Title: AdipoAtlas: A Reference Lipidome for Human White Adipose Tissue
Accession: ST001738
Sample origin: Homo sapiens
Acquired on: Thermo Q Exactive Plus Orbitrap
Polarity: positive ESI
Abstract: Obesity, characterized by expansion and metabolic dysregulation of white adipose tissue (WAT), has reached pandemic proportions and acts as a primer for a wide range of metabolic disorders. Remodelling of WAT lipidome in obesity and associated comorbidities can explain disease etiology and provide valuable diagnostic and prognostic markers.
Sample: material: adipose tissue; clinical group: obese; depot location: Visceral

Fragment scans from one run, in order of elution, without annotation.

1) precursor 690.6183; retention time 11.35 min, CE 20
57.0346 (14), 59.0501 (100), 73.0295 (8), 87.0450 (13), 89.0607 (11), 99.0810 (7), 102.0678 (5), 108.0861 (7), 115.0759 (17), 117.0915 (50), 124.0805 (7), 129.1027 (36), 133.0861 (6), 171.1383 (15), 175.1199 (5), 175.1329 (30), 177.1128 (10), 233.1750 (19), 234.1779 (5), 265.2538 (5), 288.9253 (7), 338.8632 (5), 393.3479 (40), 394.3517 (51), 411.3585 (13), 412.3600 (28), 547.5531 (5), 608.8367 (6)

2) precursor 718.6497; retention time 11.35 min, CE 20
57.0345 (20), 59.0501 (100), 87.0448 (11), 89.0606 (3), 99.0812 (12), 101.0601 (3), 101.0967 (10), 108.0862 (11), 115.0757 (21), 117.0914 (53), 133.0853 (4), 137.1069 (3), 157.1228 (6), 159.1381 (5), 166.1278 (7), 174.1712 (3), 175.1329 (31), 177.1138 (4), 184.0733 (7), 190.1198 (3), 195.1485 (3), 224.1698 (4), 233.1746 (25), 262.1959 (3), 271.2117 (3), 291.2169 (8), 425.3081 (3), 577.5195 (5)

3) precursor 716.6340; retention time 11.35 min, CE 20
59.0501 (82), 62.9459 (5), 73.0295 (10), 87.0446 (12), 88.9294 (6), 89.0606 (14), 101.0602 (100), 101.0967 (8), 108.0872 (6), 115.0760 (15), 117.0912 (49), 133.0860 (25), 155.0702 (7), 161.1173 (6), 175.1147 (7), 175.1330 (26), 177.1115 (8), 185.0719 (5), 187.8655 (6), 190.1207 (8), 233.1751 (16), 565.7068 (6), 575.4982 (7)

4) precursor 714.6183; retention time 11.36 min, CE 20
57.0346 (38), 59.0501 (100), 99.0807 (26), 101.0604 (42), 108.0859 (20), 115.0761 (25), 117.0916 (66), 166.1278 (20), 175.1336 (33), 196.0882 (17), 211.9289 (18), 410.3372 (28), 431.3144 (47), 432.3187 (55), 434.3340 (29), 436.3503 (38), 441.3175 (18), 457.3300 (51), 458.3328 (79), 461.2683 (17), 488.3780 (23), 514.3939 (28), 525.4703 (21), 544.4429 (29), 576.5030 (34), 598.4894 (57), 603.5461 (19), 626.5212 (35)

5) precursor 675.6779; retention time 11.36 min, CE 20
57.0344 (18), 59.0501 (100), 60.0534 (5), 73.0292 (4), 87.0447 (9), 89.0604 (6), 99.0814 (8), 101.0965 (7), 108.0863 (7), 115.0760 (15), 115.0869 (13), 117.0915 (69), 118.0947 (9), 133.0861 (6), 175.1331 (29), 176.1363 (5), 184.0741 (6), 233.1746 (25), 291.2166 (4), 349.2601 (5), 374.3951 (4), 379.3309 (25), 393.3494 (5), 397.3448 (8), 495.7648 (4)

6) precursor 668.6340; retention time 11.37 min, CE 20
57.0344 (12), 59.0502 (100), 89.0608 (12), 99.0807 (12), 101.0968 (11), 115.0757 (28), 117.0913 (42), 174.2056 (10), 175.1330 (25), 199.1329 (42), 215.1287 (28), 227.2001 (12), 233.1746 (23), 283.2632 (20), 369.3003 (14), 404.8818 (13), 423.3440 (11), 668.6304 (39)

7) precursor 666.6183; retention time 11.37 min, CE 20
50.9868 (4), 57.0346 (8), 59.0501 (100), 60.0534 (8), 87.0450 (6), 89.0604 (6), 94.9689 (3), 101.0966 (5), 115.0759 (16), 117.0915 (58), 118.0954 (9), 153.8336 (4), 175.1334 (33), 176.1374 (5), 233.1745 (20), 290.3490 (4), 311.2943 (5), 466.3898 (6), 497.2747 (13), 498.2752 (9), 550.3687 (5), 553.3360 (21), 554.3376 (42), 609.3988 (8), 610.4016 (35)

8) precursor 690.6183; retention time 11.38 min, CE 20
53.0047 (4), 57.0344 (19), 59.0501 (100), 71.0969 (15), 71.1018 (84), 71.1044 (17), 73.0292 (7), 87.0448 (13), 89.0601 (12), 99.0810 (9), 101.0965 (8), 115.0759 (25), 117.0913 (60), 129.1024 (40), 133.0863 (11), 157.1223 (6), 171.1381 (16), 175.1330 (39), 233.1751 (23), 291.2141 (6), 376.3404 (8), 393.3483 (51), 394.3518 (72), 411.3577 (22), 412.3620 (22), 521.7767 (7)

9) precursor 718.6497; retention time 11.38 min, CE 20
57.0345 (21), 59.0501 (100), 60.0535 (6), 87.0446 (12), 89.0605 (3), 99.0812 (11), 101.0607 (4), 101.0965 (11), 108.0862 (8), 115.0759 (20), 117.0914 (54), 118.0949 (3), 121.0675 (3), 133.0866 (3), 137.1067 (5), 157.1227 (9), 159.1386 (4), 166.1280 (4), 175.1332 (29), 184.0736 (7), 195.1495 (4), 204.1531 (4), 233.1746 (26), 291.2167 (9), 325.0364 (2), 349.2568 (3), 577.5184 (5)

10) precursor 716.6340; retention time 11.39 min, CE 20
57.0344 (11), 59.0501 (95), 87.0449 (10), 89.0605 (18), 94.0701 (6), 101.0603 (100), 101.0962 (9), 103.0759 (9), 108.0857 (7), 115.0760 (11), 117.0914 (42), 131.0886 (8), 133.0862 (15), 146.0942 (9), 157.1227 (6), 175.1166 (7), 175.1326 (27), 177.1123 (14), 197.9403 (5), 233.1751 (25), 254.9559 (5), 272.7777 (6), 393.1287 (6), 436.8427 (6)

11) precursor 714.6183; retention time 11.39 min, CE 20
59.0501 (78), 101.0604 (30), 115.0760 (29), 117.0915 (37), 175.1332 (33), 233.1753 (16), 410.3351 (20), 412.3499 (30), 431.3123 (35), 432.3161 (46), 433.3307 (27), 434.3334 (42), 435.3462 (17), 436.3496 (37), 457.3312 (41), 458.3349 (60), 544.4462 (19), 576.5084 (34), 597.4891 (16), 598.4892 (100), 604.5319 (16), 626.5202 (38)

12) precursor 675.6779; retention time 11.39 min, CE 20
57.0345 (13), 59.0501 (100), 71.0632 (5), 75.0618 (4), 87.0448 (6), 89.9727 (4), 99.0811 (10), 101.0969 (14), 108.0864 (9), 115.0758 (15), 115.0872 (18), 117.0914 (69), 118.0946 (8), 133.0858 (8), 153.1005 (5), 157.1229 (5), 171.1378 (5), 175.1325 (31), 176.1354 (6), 205.7559 (5), 224.1694 (5), 233.1743 (20), 292.2190 (5), 379.3304 (24), 393.3476 (8), 397.3416 (10), 510.8467 (4)
